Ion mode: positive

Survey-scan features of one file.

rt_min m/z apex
3.71 596.326 8.2e3
3.72 533.653 6.1e4
3.72 802.454 4.0e4
3.72 538.975 3.8e4
3.72 559.988 3.0e4
3.72 520.647 2.6e4
3.72 540.629 2.1e4
3.72 544.654 1.5e4
3.72 807.960 1.4e4
3.72 561.974 1.2e4
3.72 546.306 1.2e4
3.72 533.298 1.1e4
3.72 800.974 3.5e4
3.73 547.964 7.8e3
3.73 548.327 5.3e4
3.73 824.466 4.5e4
3.73 553.652 3.6e4
3.73 541.668 3.1e4
3.73 535.323 2.9e4
3.73 575.000 2.3e4
3.73 555.308 1.9e4
3.73 559.327 1.7e4
3.73 829.978 1.3e4
3.73 560.976 1.2e4
3.73 420.980 1.1e4
3.73 415.489 9.7e3
3.73 810.999 9.6e3
3.73 580.322 8.7e3
3.73 832.448 7.5e3
3.73 415.741 7.4e3
3.74 555.995 8.6e4
3.74 576.312 1.6e4
3.74 412.153 1.4e4
3.74 430.750 9.6e3
3.74 482.238 9.2e3
3.74 337.225 9.1e3
3.75 563.003 5.8e4
3.75 568.327 3.6e4
3.75 550.000 2.8e4
3.75 574.005 1.7e4
3.75 851.987 1.4e4
3.75 426.494 1.3e4
3.75 575.658 1.2e4
3.75 431.989 1.2e4
3.75 571.332 1.0e4
3.75 833.518 1.0e4
3.75 594.997 7.9e3
3.75 570.670 1.0e5
3.75 846.475 4.4e4
3.75 572.327 1.8e4
3.75 569.977 1.7e4
3.75 431.003 1.3e4
3.75 426.755 1.1e4
3.76 589.341 2.7e4
3.76 855.529 1.1e4
3.76 866.015 1.2e5
3.76 577.681 5.4e4
3.76 868.490 4.5e4
3.76 564.674 3.4e4
3.76 437.758 2.1e4
3.76 588.681 2.0e4
3.76 442.997 1.9e4
3.76 441.758 1.7e4
3.76 443.256 1.7e4
3.76 437.501 1.6e4
3.76 590.334 1.4e4
3.76 442.268 1.4e4
3.76 874.001 1.3e4
3.76 577.320 9.6e3
3.76 876.475 8.7e3
3.77 576.031 1.2e5
3.77 585.008 1.1e5
3.77 583.007 3.0e4
3.77 604.014 2.6e4
3.77 442.015 2.2e4
3.77 438.014 1.6e4
3.77 439.002 1.1e4
3.77 591.986 7.6e3
3.77 877.545 9.5e3
3.78 590.704 1.1e5
3.78 592.351 4.3e4
3.78 453.026 3.9e4
3.78 448.770 3.4e4
3.78 579.353 2.9e4
3.78 453.279 2.9e4
3.78 449.020 2.6e4
3.78 597.687 2.5e4
3.78 914.094 2.4e4
3.78 914.295 2.3e4
3.78 603.351 2.1e4
3.78 454.003 2.1e4
3.78 761.744 2.0e4
3.78 447.537 2.0e4
3.78 913.891 1.9e4
3.78 448.508 1.6e4
3.78 451.791 1.4e4
3.78 761.585 1.4e4
3.78 452.044 1.3e4
3.78 896.009 1.2e4
3.78 913.690 9.1e3
3.78 914.696 9.1e3
3.78 444.764 8.0e3
3.78 898.488 7.4e3
3.78 888.026 1.1e5
3.78 890.509 4.2e4
3.78 452.765 2.5e4
3.78 601.336 2.0e4
3.78 454.518 2.0e4
3.78 447.787 1.5e4
3.78 914.494 1.5e4
3.79 899.554 1.2e4
3.79 599.334 1.0e4
3.79 910.039 1.2e5
3.79 605.379 9.4e4
3.79 464.035 7.1e4
3.79 464.285 5.4e4
3.79 912.517 4.6e4
3.79 607.029 4.1e4
3.79 460.031 3.7e4
3.79 458.543 3.5e4
3.79 462.800 3.4e4
3.79 458.794 2.9e4
3.79 594.027 2.8e4
3.79 463.773 2.8e4
3.79 705.648 2.5e4
3.79 459.513 1.9e4
3.79 633.365 1.9e4
3.79 607.705 1.8e4
3.79 455.522 1.4e4
3.79 918.024 1.3e4
3.79 619.685 1.2e4
3.79 614.005 1.1e4
3.79 385.145 1.0e4
3.79 920.498 8.6e3
3.80 463.050 3.0e4
3.80 465.011 2.5e4
3.80 616.351 1.9e4
3.80 618.033 1.8e4
3.80 705.396 1.6e4
3.80 480.769 1.4e4
3.80 921.567 9.4e3
3.80 479.529 8.3e3
3.80 459.780 4.7e4
3.80 466.767 1.3e4
3.81 475.042 1.1e5
3.81 932.053 1.1e5
3.81 620.053 9.8e4
3.81 475.292 9.2e4
3.81 473.804 7.4e4
3.81 470.788 6.4e4
3.81 474.061 6.2e4
3.81 469.802 5.4e4
3.81 471.037 5.3e4
3.81 934.531 4.8e4
3.81 621.704 3.9e4
3.81 608.703 3.3e4
3.81 476.015 2.6e4
3.81 470.522 2.4e4
3.81 632.706 2.2e4
3.81 631.016 1.7e4
3.81 491.778 1.7e4
3.81 477.772 1.6e4
3.81 634.358 1.4e4
3.81 490.537 1.3e4
3.81 940.036 1.2e4
3.81 474.560 1.2e4
3.81 490.788 1.1e4
3.81 470.300 1.1e4
3.81 477.265 1.0e4
3.81 942.512 9.0e3
3.81 471.762 8.8e3
3.81 471.536 8.1e3
3.82 629.372 8.9e4
3.82 469.550 4.8e4
3.82 474.783 3.5e4
3.82 943.581 1.1e4
3.82 636.371 3.1e4
3.82 486.799 2.2e4
3.82 477.522 2.0e4
3.82 647.380 1.9e4
3.82 637.051 1.5e4
3.82 663.047 1.3e4
3.82 482.546 1.2e4
3.82 636.014 7.9e3
3.83 486.302 1.3e5
3.83 484.814 1.2e5
3.83 485.066 1.1e5
3.83 954.064 1.1e5
3.83 634.730 8.9e4
3.83 635.062 8.1e4
3.83 481.792 7.7e4
3.83 487.287 7.2e4
3.83 480.557 7.2e4
3.83 482.043 6.9e4
3.83 480.806 6.8e4
3.83 487.539 6.5e4
3.83 956.543 5.1e4
3.83 485.787 3.8e4
3.83 487.025 3.0e4
3.83 636.714 2.8e4
